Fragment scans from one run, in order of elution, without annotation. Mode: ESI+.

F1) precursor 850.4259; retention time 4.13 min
>50%: 169.130 197.126 226.114 287.131 328.221
15-50%: 101.068 131.081 155.080 159.071 200.103 201.115 212.104 226.154 227.100 228.088 243.139 297.151 298.152 299.134 313.145 329.217 358.169 411.197 479.226 510.204 638.277 654.309 671.839

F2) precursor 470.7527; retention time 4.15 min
>50%: 120.079
15-50%: 233.162 248.156 446.252
<15%: 103.053 110.069 121.082 129.100 130.084 147.110 155.077 171.110 175.105 181.095 199.104 201.117 207.109 208.113 230.146 234.163 235.104 249.162 261.153 282.141 349.200 359.185 428.242 447.254

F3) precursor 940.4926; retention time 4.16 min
>50%: 446.252 940.493
15-50%: 447.257
<15%: 120.079 129.097 156.076 171.074 181.096 199.107 216.130 226.118 233.162 248.157 258.142 261.155 319.169 330.177 341.175 348.183 349.192 428.240 447.203 448.258 477.239 641.288 645.318 680.350 681.357

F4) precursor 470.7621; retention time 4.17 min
>50%: 120.081
15-50%: 233.165 248.160 446.261
<15%: 103.056 121.084 129.103 130.086 147.114 162.093 171.114 175.108 181.098 199.106 207.113 217.132 230.151 234.168 235.108 249.162 261.159 264.133 282.145 349.209 350.206 359.195 428.248 447.265

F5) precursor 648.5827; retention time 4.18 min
>50%: 110.071 129.103 157.133 159.089 185.128 188.070 213.086
15-50%: 120.080 130.064 143.080 185.091 186.091 187.076 189.073 195.082 195.118 205.098 209.093 258.120 268.188 274.132 284.121 385.177 387.183 401.179 479.711 493.718 567.254

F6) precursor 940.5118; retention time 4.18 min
>50%: 446.260 940.517
15-50%: 155.083 229.156 261.160 330.172 447.258 593.326
<15%: 120.080 136.079 233.164 248.165 276.163 300.163 331.196 348.195 349.199 371.179 386.197 418.240 428.248 448.268 560.298 585.284 680.372 681.371 713.383 834.419

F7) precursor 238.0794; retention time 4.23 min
>50%: 134.090 145.082
15-50%: 107.081 119.080 146.088 149.036 158.089
<15%: 78.964 91.050 105.067 106.067 109.057 120.085 130.061 131.072 132.087 135.093 144.075 146.119 147.089 148.024 151.051 159.097 161.116 175.051 192.076 221.072 238.079

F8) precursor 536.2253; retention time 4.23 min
>50%: 110.066 136.070 237.114
15-50%: 120.076 129.097 130.044 147.070 174.083 192.095 195.076 207.113 218.103 226.146 235.109 238.116 257.129 285.120 382.170
<15%: 121.081 162.094 193.090 201.115 217.124 265.100 283.130 383.188 400.142 476.696

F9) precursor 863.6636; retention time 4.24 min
>50%: 173.122 201.114
15-50%: 129.095 171.107 173.086 174.127 183.143 202.119 211.136 243.099 258.095 272.148 325.172 344.091 373.191 374.189 415.122 453.219 472.141 856.414
<15%: 212.096 229.083 240.117 268.150 326.177 543.186 552.281 590.273

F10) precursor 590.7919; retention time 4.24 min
>50%: 110.066 129.097 143.111 171.104 255.134 286.127
15-50%: 111.070 156.070 169.130 185.117 187.065 197.121 198.076 209.096 215.133 216.091 226.146 244.158 256.134 257.151 258.099 285.143 287.123 311.156 312.149 326.166 357.164 553.301

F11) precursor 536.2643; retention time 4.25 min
>50%: 110.075 120.086 136.081 237.131
15-50%: 129.107 130.056 156.082 159.096 166.065 174.096 177.107 207.130 212.123 235.126
<15%: 130.064 137.082 147.084 167.070 187.079 187.118 191.121 192.107 193.107 197.110 215.146 257.141 285.141 441.211

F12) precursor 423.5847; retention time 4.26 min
>50%: 110.076 129.106 156.082 169.138 187.115 243.118
15-50%: 120.084 157.085 185.097 197.134 213.098 214.123 215.113 224.185 225.105 234.133 311.186
<15%: 130.070 169.101 180.102 197.102 201.129 217.103 227.186 231.150 258.171 262.126 371.245

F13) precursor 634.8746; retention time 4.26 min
>50%: 110.074 129.106 136.081 159.122 185.134 187.111 272.170 311.185 527.831
15-50%: 120.084 130.095 156.083 157.139 159.084 170.106 185.100 187.159 201.131 216.150 226.164 234.134 288.163 302.174 357.199 372.235 478.289 528.316 634.879

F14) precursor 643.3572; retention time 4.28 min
>50%: 129.110 263.155
15-50%: 102.060 110.079 114.062 120.084 141.111 155.091 156.085 169.105 181.069 197.143 215.152 219.091 230.165 243.113 245.092 250.127 264.158 303.181 358.143
<15%: 157.139 159.088 183.160 226.169 247.088 460.248 578.321

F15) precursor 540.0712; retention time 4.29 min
>50%: 120.088
15-50%: 121.091 129.109 156.086 157.107 177.112 212.151 213.099
<15%: 102.061 110.079 136.077 166.104 167.095 173.140 175.127 191.130 216.104 225.119 226.170 227.110 231.072 238.146 254.180 256.166 288.104 298.191 308.186 441.723

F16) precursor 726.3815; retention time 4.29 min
>50%: 129.110
15-50%: 110.075 120.087 126.062 130.113 136.084 147.085 155.090 159.097 169.145 171.085 200.152 201.135 226.131 240.145 243.149 244.141 258.123 325.205 344.148 508.763 579.977 657.344 726.390
<15%: 148.083 156.088 167.130 330.150

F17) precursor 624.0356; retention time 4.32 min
>50%: 622.030
15-50%: 540.007
<15%: 393.971 413.977 415.970 455.988 475.992 477.991 558.018 624.034

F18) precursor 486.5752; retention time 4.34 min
>50%: 110.068 120.079
15-50%: 121.081 129.099 130.085 136.082 147.109 166.057 183.107 187.104 195.073 201.119 209.100 266.159
<15%: 93.041 144.079 150.063 152.053 173.121 181.104 191.086 192.074 210.097 213.125 229.113 260.085 322.184 466.241

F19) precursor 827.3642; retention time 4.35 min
>50%: 230.110
15-50%: 116.071 129.100 185.087 213.123 226.109 243.120 244.126 258.098 415.223
<15%: 110.068 136.074 159.084 175.114 187.066 187.135 199.097 212.126 213.083 216.138 227.098 230.154 295.098 375.127 442.215 466.251 494.314 598.201

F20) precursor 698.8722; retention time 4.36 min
>50%: 129.095 229.110
15-50%: 102.049 110.067 136.069 167.076 171.073 171.098 183.106 185.158 187.099 195.109 199.097 201.116 211.136 213.077 213.155 215.137 226.109 247.120 325.173 326.147 326.223 397.212 513.249 517.801 518.278 552.314

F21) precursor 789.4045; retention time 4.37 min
>50%: 789.408
15-50%: 110.065 136.068
<15%: 120.076 127.080 129.096 153.061 159.073 168.026 183.141 186.067 197.124 201.109 216.095 228.060 233.152 256.091 275.117 294.136 296.127 333.159 338.108 381.203 416.171 437.232 468.199 556.794 596.239

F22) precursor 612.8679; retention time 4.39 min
>50%: 215.133
15-50%: 129.099 215.097 216.137 310.167
<15%: 120.079 141.098 165.101 169.092 169.126 180.098 187.142 197.086 198.083 237.116 240.128 258.136 282.174 286.168 300.182 303.162 328.180 329.179 386.231 499.304 567.300 585.312 612.875

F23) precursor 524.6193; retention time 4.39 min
>50%: 120.079
15-50%: 129.098 159.110 201.118 233.160
<15%: 103.050 110.070 127.080 130.096 136.071 159.070 173.127 175.116 185.124 186.124 187.102 198.119 213.086 216.134 225.168 226.151 243.134 245.129 254.142 261.154 263.135 294.176 410.204

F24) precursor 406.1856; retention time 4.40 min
>50%: 110.069 120.079 136.072 192.098 207.118 237.117 303.139
15-50%: 107.046 114.045 122.068 135.061 138.068 153.149 162.099 166.057 177.113 189.105 201.120 212.119 215.131 223.084 235.116 241.112 283.141 285.115 304.144 382.190 400.189

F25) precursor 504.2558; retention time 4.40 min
>50%: 129.099
15-50%: 102.054 110.068 120.081 130.061 136.074 138.056 147.109 167.076 169.091 173.127 178.059 183.107 185.095 187.107 197.120 201.117 212.094 235.106 235.135 260.191 274.079 276.169 330.135 343.229 354.194 381.165 417.227

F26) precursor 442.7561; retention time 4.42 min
>50%: 129.101 191.085 201.124 213.087 226.155 382.232
15-50%: 127.089 130.085 141.102 143.081 155.083 167.080 173.127 183.113 184.104 185.093 200.136 212.101 228.127 229.121 246.179 283.181 287.133 330.127 343.164 345.146 351.198 441.198

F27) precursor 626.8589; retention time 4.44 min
>50%: 120.081 233.166 624.034
15-50%: 121.085 129.103 136.076 147.116 159.087 173.128 201.127 212.102 234.152 261.159 270.144 325.186 335.194 357.180 623.024
<15%: 103.053 183.114 185.094 187.104 240.133 252.134 258.145 297.195 339.169 448.274

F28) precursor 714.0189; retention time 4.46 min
>50%: 120.079 249.120
15-50%: 110.074 121.083 129.103 155.124 187.106 189.085 195.115 201.122 207.115 213.084 215.139 216.104 217.082 226.155 229.120 244.094 277.121 284.123 320.128 364.145 381.146 383.196 385.162 484.239 578.302 642.377

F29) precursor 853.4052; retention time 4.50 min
>50%: 237.123 265.118
15-50%: 110.072 120.082 228.135 229.121 235.116 246.146 412.189 589.269 590.265 647.819 648.321 853.411
<15%: 192.103 201.126 207.124 240.135 257.140 266.122 317.182 441.201 497.210 598.275 685.328 721.857 793.360 795.361

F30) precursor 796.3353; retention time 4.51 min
>50%: 796.336
15-50%: 110.067 120.084 129.104 171.113 173.061 173.095 195.119 198.088 201.120 203.062 216.093 233.167 261.135 296.159 352.120 353.212 355.208 402.190 409.245 440.237 441.748 515.258 524.249 524.282 639.292 683.260 730.911

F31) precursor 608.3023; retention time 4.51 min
>50%: 110.072 171.112 180.100
15-50%: 120.080 129.069 129.101 130.086 136.072 155.083 169.099 173.129 185.093 187.103 191.119 197.126 201.121 209.099 213.081 227.101 229.119 229.146 284.142 303.171 344.152 361.222 384.178 398.185 553.272

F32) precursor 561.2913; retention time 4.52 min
>50%: 188.067 237.130
15-50%: 110.068 129.099 146.057 159.089 166.058 205.093 238.131 350.212 451.253
<15%: 102.053 144.078 145.095 164.115 170.056 171.109 173.088 189.072 209.137 220.105 227.100 239.127 251.145 318.176 328.143 351.221 356.138

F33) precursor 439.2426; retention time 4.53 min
>50%: 110.069 124.078 129.101 133.084 144.077 177.110 204.128
15-50%: 110.021 120.078 130.086 131.068 136.074 138.065 169.085 178.114 179.119 185.164 187.142 195.086 211.136 213.152 226.152 283.970 335.170 352.168 399.149 423.184 435.194

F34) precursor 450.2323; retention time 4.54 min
>50%: 450.231
15-50%: 120.079 129.099 133.082
<15%: 136.071 147.115 157.051 158.061 163.023 168.154 173.126 183.142 201.119 213.087 213.117 226.150 240.112 243.132 277.079 286.044 316.155 338.160 341.224 356.206 365.144 395.215 426.159 447.720

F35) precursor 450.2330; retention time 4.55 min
>50%: 450.234
15-50%: 110.070 120.077 129.099 136.068 159.084 209.095 213.084 323.221 344.153 447.225
<15%: 89.058 127.086 133.083 137.102 139.052 143.119 144.073 152.050 158.089 212.101 252.131 266.125 316.117 369.215 382.146 394.231 448.249

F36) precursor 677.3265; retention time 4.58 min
>50%: 209.102
15-50%: 110.071 129.102 131.082 132.102 136.076 159.078 183.111 192.077 203.138 212.104 213.091 238.120 283.139 308.170 309.176 440.688 441.200 476.204 476.701 538.226 593.253 669.263 670.269
<15%: 115.087 181.062 216.096 351.204

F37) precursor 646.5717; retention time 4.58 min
>50%: 120.081 251.120
15-50%: 129.103 136.075 173.128 175.119 176.121 187.072 187.111 199.106 201.125 206.101 207.111 213.088 233.167 243.140 261.158 279.118
<15%: 104.054 110.072 155.087 183.150 201.089 226.151 236.115 252.126 272.160 277.172

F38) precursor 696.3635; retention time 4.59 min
>50%: 129.102
15-50%: 110.071 120.079 129.069 136.077 155.083 159.093 167.093 181.107 187.074 187.111 213.092 215.106 226.156 228.129 229.120 229.156 235.117 254.146 258.153 261.160 268.126 285.129 371.196 382.217 430.255 444.219 683.288

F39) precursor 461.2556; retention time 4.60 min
>50%: 120.079 133.084 136.072 144.073 177.109
15-50%: 53.916 110.070 129.097 131.071 152.062 159.085 185.092 187.107 188.100 201.126 207.121 213.083 235.119 270.008 278.118 285.127 350.657 360.160 378.673 391.181 413.161 418.182
<15%: 124.079

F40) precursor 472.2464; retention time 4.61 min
>50%: 472.247
15-50%: 110.073 133.084 177.104 262.120 469.233
<15%: 120.078 129.099 130.060 144.075 159.088 161.068 168.063 169.102 173.130 181.096 187.102 213.082 223.152 226.153 231.142 240.130 244.119 251.147 329.156 376.153 469.742 470.251

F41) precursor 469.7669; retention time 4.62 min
>50%: 110.069 120.078 129.096 133.083 144.078 177.110 226.153
15-50%: 130.048 139.080 141.064 157.118 166.060 181.101 198.128 200.133 201.124 203.113 210.125 221.135 233.072 234.133 298.127 304.139 337.194 340.250 352.150 447.206 447.233

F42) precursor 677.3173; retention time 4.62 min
>50%: 110.069 120.078 129.100 159.086
15-50%: 104.050 136.073 143.114 155.076 167.082 173.124 181.051 185.087 187.106 199.102 200.138 201.118 213.083 217.076 226.112 228.134 229.116 244.091 302.104 316.150 318.163 384.198 539.236 592.241

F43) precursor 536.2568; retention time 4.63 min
>50%: 120.076 206.091 251.110 446.240
15-50%: 104.048 147.106 171.105 181.090 207.100 233.154 248.150 252.114 279.104 282.131 349.192 447.242
<15%: 121.079 129.097 130.060 130.080 132.075 158.090 199.100 230.140 261.147 330.166 359.176 428.229

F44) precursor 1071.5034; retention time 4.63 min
>50%: 446.239 1071.503
<15%: 120.062 120.075 129.094 136.070 201.112 230.139 241.070 248.147 251.111 279.103 282.133 330.162 349.186 392.181 428.227 429.230 446.313 447.243 461.200 462.211 479.207 495.186 593.298 680.335 681.324 793.402

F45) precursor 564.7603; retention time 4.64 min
>50%: 110.065 120.074 209.093 212.092 538.200
15-50%: 93.037 102.049 104.048 129.097 136.082 157.126 159.070 185.088 187.095 192.068 200.130 201.112 202.123 210.099 213.078 229.110 238.104 252.102 266.141 283.132 351.192 352.148 397.236

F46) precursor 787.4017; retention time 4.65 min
>50%: 120.076 129.096 200.127 233.156 261.149
15-50%: 102.055 110.064 143.109 155.074 159.075 171.065 173.121 176.098 185.091 185.154 197.125 203.098 226.140 227.108 240.128 244.124 253.089 288.146 401.184 402.200 430.239 555.724 566.237

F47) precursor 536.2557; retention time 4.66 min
>50%: 120.075 206.090 251.110
15-50%: 104.047 181.088 248.149 252.112 279.102 349.190 446.239
<15%: 121.078 129.097 130.059 130.079 132.074 147.106 158.089 171.104 199.098 207.099 230.139 233.153 261.147 282.131 330.165 359.174 428.228 447.241

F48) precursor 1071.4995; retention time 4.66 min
>50%: 446.238 1071.502
15-50%: 136.069 447.242
<15%: 102.049 120.061 195.065 213.074 223.063 231.084 235.132 241.071 248.148 251.111 259.080 263.128 279.101 280.107 318.143 392.178 404.122 422.135 461.194 462.203 593.296 608.257 680.331 681.313

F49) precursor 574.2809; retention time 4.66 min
>50%: 159.084 237.123
15-50%: 110.067 129.097 166.053 186.115 199.098 209.130 214.110 220.097 251.139 350.199 451.244 471.241
<15%: 130.058 132.075 134.040 170.052 187.077 223.142 227.088 238.126 240.122 267.170 355.151 356.131 382.193 399.221

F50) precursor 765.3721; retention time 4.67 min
>50%: 129.095 237.123
15-50%: 110.066 159.084 166.052 169.092 186.115 209.132 214.106 220.097 227.092 238.123 240.120 350.201 372.188 451.241 547.261 631.313
<15%: 120.074 130.101 155.075 183.140 201.127 217.074 226.142 251.139 471.249 511.248

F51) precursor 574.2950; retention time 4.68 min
>50%: 129.099 159.088 237.129
15-50%: 110.069 130.062 132.077 134.041 160.089 166.058 169.096 170.057 186.121 209.134 220.102 223.153 227.096 251.145 350.208 451.250
<15%: 164.113 187.081 199.101 214.112 240.130 272.168 285.189 356.140 471.252

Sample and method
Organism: Homo sapiens
Acquired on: maXis
Material: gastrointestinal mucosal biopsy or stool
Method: aqueous extract, maXis
Title: Human dataset
Tags: Human, Gastrointestinal tract
